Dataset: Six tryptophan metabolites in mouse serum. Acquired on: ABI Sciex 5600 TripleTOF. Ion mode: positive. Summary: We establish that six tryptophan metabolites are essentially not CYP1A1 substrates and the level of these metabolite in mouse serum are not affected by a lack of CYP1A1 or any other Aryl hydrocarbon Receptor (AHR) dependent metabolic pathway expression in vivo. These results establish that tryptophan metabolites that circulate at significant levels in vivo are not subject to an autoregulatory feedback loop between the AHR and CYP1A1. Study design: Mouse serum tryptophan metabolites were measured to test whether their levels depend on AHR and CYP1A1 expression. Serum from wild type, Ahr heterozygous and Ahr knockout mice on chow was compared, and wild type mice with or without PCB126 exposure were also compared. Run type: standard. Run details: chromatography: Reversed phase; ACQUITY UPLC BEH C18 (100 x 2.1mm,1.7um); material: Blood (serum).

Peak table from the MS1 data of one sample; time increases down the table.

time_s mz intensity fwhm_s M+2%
484 193.1208 8.7e1 18 -
484 138.9746 6.3e1 41 -
484 223.1293 5.2e1 31 -
484 373.1822 5.0e1 18 -
484 107.0839 3.8e1 21 -
487 329.1564 2.8e2 23 -
487 255.0604 2.5e2 13 -
487 143.9583 2.5e2 23 -
487 258.8848 2.0e2 13 -
487 386.1517 2.0e2 16 -
487 116.0700 1.5e2 26 -
487 191.9352 1.4e2 34 -
487 253.1415 1.4e2 16 -
487 117.9583 1.3e2 16 -
487 205.0837 1.1e2 31 -
487 331.8831 8.6e1 36 -
487 157.0855 8.3e1 26 -
487 56.1556 7.8e1 36 -
487 281.0516 6.3e1 16 -
487 177.0903 6.3e1 101 -
487 59.0492 4.4e1 67 -
490 245.8860 5.9e1 18 -
492 233.0775 2.5e2 13 -
492 191.1068 5.2e1 13 -
492 134.0824 5.0e1 23 -
495 355.1092 1.1e2 31 -
495 371.3149 9.9e1 34 -
495 235.1684 9.3e1 34 -
495 165.0875 7.2e1 16 -
495 155.1060 5.5e1 47 -
495 183.0994 4.5e1 36 -
495 251.1633 3.5e1 26 -
497 202.2156 1.0e3 8 -
497 71.9289 2.8e2 34 -
497 275.8901 1.5e2 124 -
497 62.8666 1.3e2 28 -
497 211.1357 1.1e2 18 -
497 135.9267 8.7e1 18 -
497 365.1349 5.3e1 23 -
497 56.0494 5.2e1 62 -
497 186.9798 5.2e1 34 -
497 67.9988 4.5e1 54 -
497 225.9127 4.2e1 73 -
500 279.1583 6.4e1 34 -
500 419.3146 4.7e1 21 -
503 436.3367 1.3e2 23 -
503 371.1003 1.1e2 28 -
503 249.1123 9.6e1 18 -
503 84.4976 3.0e1 23 -
505 162.0756 3.9e2 228 -
505 236.9384 2.4e2 267 -
505 275.8868 2.1e2 41 -
505 356.2748 2.1e2 18 -
505 181.0841 2.0e2 13 -
505 336.1287 2.0e2 16 -
505 53.8447 1.8e2 16 -
505 305.1540 1.6e2 16 -
505 123.0802 1.6e2 10 -
505 286.9195 1.4e2 13 -
505 102.0894 1.3e2 10 -
505 276.1199 1.2e2 16 -
505 134.0792 1.1e2 26 -
505 219.1711 8.9e1 16 -
505 237.1455 6.9e1 28 -
505 109.9438 6.3e1 26 -
505 87.9238 5.6e1 41 -
505 127.0384 4.5e1 49 -
505 223.1329 4.5e1 21 -
508 295.1515 1.4e2 36 -
508 87.9368 3.4e1 36 -
510 249.1834 1.2e2 31 -
510 279.1542 5.8e1 23 -
510 169.1193 5.0e1 54 -
510 243.8807 4.6e1 23 -
510 216.0973 4.4e1 16 -
510 201.0728 3.8e1 23 -
510 197.0815 3.6e1 18 -
510 115.9390 3.4e1 23 -
513 370.8350 6.1e1 28 -
513 353.1545 6.0e1 28 -
516 213.1095 2.2e2 18 -
516 329.1935 9.3e1 28 -
516 123.0970 5.5e1 80 -
516 253.1044 4.5e1 23 -
516 179.0683 3.9e1 16 -
518 140.0676 8.1e2 394 -
518 331.2085 8.0e2 16 -
518 191.1036 3.0e2 18 -
518 273.1682 1.0e2 23 -
518 253.1800 9.6e1 23 -
518 301.0779 9.6e1 21 -
518 225.1094 8.8e1 57 -
518 197.1163 8.0e1 18 -
518 209.1158 7.7e1 73 -
518 281.1369 7.1e1 73 -
518 298.8560 7.0e1 21 -
518 139.1126 5.8e1 13 -
518 445.1198 5.4e1 47 -
518 187.9234 4.8e1 21 -
518 239.1621 4.5e1 16 -
